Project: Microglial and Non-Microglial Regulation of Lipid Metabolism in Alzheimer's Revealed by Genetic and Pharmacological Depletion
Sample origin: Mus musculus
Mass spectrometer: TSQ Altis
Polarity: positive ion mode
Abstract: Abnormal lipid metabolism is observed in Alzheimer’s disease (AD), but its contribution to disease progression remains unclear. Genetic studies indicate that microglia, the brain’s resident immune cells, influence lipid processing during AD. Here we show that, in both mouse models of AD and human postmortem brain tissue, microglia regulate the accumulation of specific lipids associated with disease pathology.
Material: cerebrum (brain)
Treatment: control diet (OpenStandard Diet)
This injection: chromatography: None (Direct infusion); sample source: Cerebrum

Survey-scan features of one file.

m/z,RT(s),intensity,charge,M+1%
880.2,398,2.3e5,-,-
657.2,399,6.5e5,-,-
980.2,399,1.7e5,-,-
966.9,400,2.6e5,-,-
969.2,400,2.5e5,-,-
826.3,401,4.3e5,-,-
672.7,401,3.6e5,-,-
747.8,401,2.8e5,-,-
916.2,401,2.5e5,-,-
651.7,401,2.3e5,-,-
948.7,401,2.2e5,-,-
998.8,401,2.2e5,-,-
987.5,401,2.2e5,-,-
951.3,401,2.0e5,-,-
664.0,401,1.9e5,-,-
947.1,401,1.8e5,-,-
666.8,402,2.1e5,1,63
982.1,402,1.9e5,-,-
651.4,402,3.6e5,-,-
896.2,402,3.4e5,-,-
778.9,402,3.3e5,-,-
878.7,402,2.9e5,-,-
973.1,402,2.2e5,-,-
655.9,403,5.4e5,-,-
882.2,403,2.8e5,-,-
972.2,403,1.7e5,-,-
921.4,404,4.1e5,-,-
622.3,404,2.9e5,-,-
714.9,404,1.9e5,-,-
912.1,405,2.9e5,-,-
952.6,405,2.4e5,-,-
625.1,405,2.0e5,-,-
675.4,406,5.6e5,-,-
662.7,406,2.4e5,-,-
995.2,406,1.8e5,-,-
893.6,406,6.4e5,-,-
611.7,406,3.1e5,-,-
699.3,406,3.0e5,-,-
704.2,406,2.8e5,-,-
719.3,406,2.5e5,-,-
707.0,406,2.4e5,-,-
954.4,406,2.0e5,-,-
912.7,407,3.6e5,-,-
998.1,407,2.9e5,-,-
703.7,407,2.9e5,-,-
943.4,407,2.7e5,-,-
960.6,407,2.3e5,-,-
956.5,407,2.1e5,-,-
983.4,407,1.9e5,-,-
930.2,407,1.9e5,-,-
981.9,408,2.4e5,-,-
962.9,408,2.3e5,-,-
979.8,408,2.2e5,-,-
900.2,408,2.2e5,-,-
958.3,408,1.7e5,-,-
984.3,409,2.4e5,1,93
626.7,409,2.3e5,-,-
925.5,409,2.1e5,-,-
667.1,409,1.9e5,-,-
684.2,410,3.0e5,-,-
971.1,410,2.5e5,-,-
902.3,410,2.4e5,-,-
954.1,410,2.3e5,-,-
935.0,410,1.6e5,-,-
905.3,410,2.7e5,-,-
891.0,410,2.3e5,-,-
982.9,410,2.3e5,-,-
732.3,410,2.2e5,-,-
950.9,410,1.6e5,-,-
611.4,411,8.4e5,-,-
648.1,411,2.1e5,-,-
962.1,411,2.0e5,-,-
952.2,411,1.8e5,-,-
732.7,412,5.3e5,-,-
707.7,412,3.2e5,-,-
983.7,413,2.5e5,-,-
879.4,413,2.4e5,-,-
651.2,414,3.2e5,-,-
859.2,414,1.9e5,-,-
653.2,416,4.2e5,-,-
